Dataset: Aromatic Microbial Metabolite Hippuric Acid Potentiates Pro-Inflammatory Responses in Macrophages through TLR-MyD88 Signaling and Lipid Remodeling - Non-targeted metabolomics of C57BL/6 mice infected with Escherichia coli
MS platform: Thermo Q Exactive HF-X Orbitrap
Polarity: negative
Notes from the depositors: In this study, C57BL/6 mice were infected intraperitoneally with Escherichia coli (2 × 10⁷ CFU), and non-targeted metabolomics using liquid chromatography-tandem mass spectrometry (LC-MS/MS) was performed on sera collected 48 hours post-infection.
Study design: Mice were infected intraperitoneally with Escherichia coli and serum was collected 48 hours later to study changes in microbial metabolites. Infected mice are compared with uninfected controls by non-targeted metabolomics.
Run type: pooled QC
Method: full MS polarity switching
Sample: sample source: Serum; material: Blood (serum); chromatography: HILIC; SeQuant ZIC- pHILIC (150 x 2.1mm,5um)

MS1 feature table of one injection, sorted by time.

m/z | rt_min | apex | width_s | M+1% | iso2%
272.9926 | 12.42 | 3.8e5 | 21 | - | -
156.9427 | 12.42 | 2.3e5 | 34 | - | -
101.0608 | 12.44 | 1.0e6 | 60 | - | -
276.8806 | 12.44 | 4.3e5 | 59 | - | -
116.9286 | 12.46 | 2.1e6 | 12 | - | -
275.8822 | 12.46 | 1.6e6 | 94 | - | -
256.8717 | 12.46 | 9.1e5 | 60 | - | -
272.8879 | 12.46 | 7.5e5 | 93 | - | -
196.8950 | 12.46 | 6.2e5 | 58 | - | -
178.8844 | 12.46 | 3.2e5 | 53 | - | -
194.9060 | 12.47 | 1.5e6 | 40 | - | -
352.9252 | 12.47 | 6.9e5 | 134 | - | -
87.0452 | 12.47 | 6.6e5 | 23 | - | -
93.0346 | 12.49 | 3.1e6 | 33 | - | -
157.1234 | 12.49 | 1.5e6 | 5 | - | -
174.9432 | 12.49 | 2.1e5 | 14 | - | -
143.1078 | 12.51 | 1.5e6 | 8 | - | -
219.1756 | 12.53 | 3.7e6 | 33 | - | -
138.0197 | 12.53 | 2.2e6 | 19 | - | -
78.9591 | 12.53 | 2.0e6 | 10 | - | -
196.9388 | 12.55 | 1.4e6 | 8 | - | -
96.9774 | 12.55 | 2.5e5 | 219 | - | -
121.0295 | 12.57 | 1.3e6 | 10 | - | -
174.9754 | 12.57 | 2.3e5 | 23 | - | -
234.9237 | 12.59 | 1.9e6 | 82 | - | -
350.9338 | 12.61 | 2.2e5 | 79 | - | -
116.9286 | 12.63 | 1.8e6 | 6 | - | -
78.9591 | 12.63 | 1.8e6 | 9 | - | -
157.1234 | 12.63 | 1.6e6 | 15 | - | -
350.9093 | 12.63 | 2.1e5 | 28 | - | -
174.9705 | 12.68 | 2.1e5 | 51 | - | -
194.9060 | 12.72 | 1.7e6 | 8 | - | -
157.9494 | 12.72 | 3.0e5 | 131 | - | -
116.9286 | 12.74 | 2.0e6 | 7 | - | -
174.9761 | 12.74 | 2.3e5 | 16 | - | -
174.9523 | 12.78 | 8.0e5 | 25 | - | -
156.9429 | 12.78 | 2.2e5 | 20 | - | -
78.9591 | 12.79 | 1.7e6 | 23 | - | -
241.0027 | 12.79 | 3.2e5 | 15 | - | -
121.0295 | 12.81 | 1.2e6 | 16 | - | -
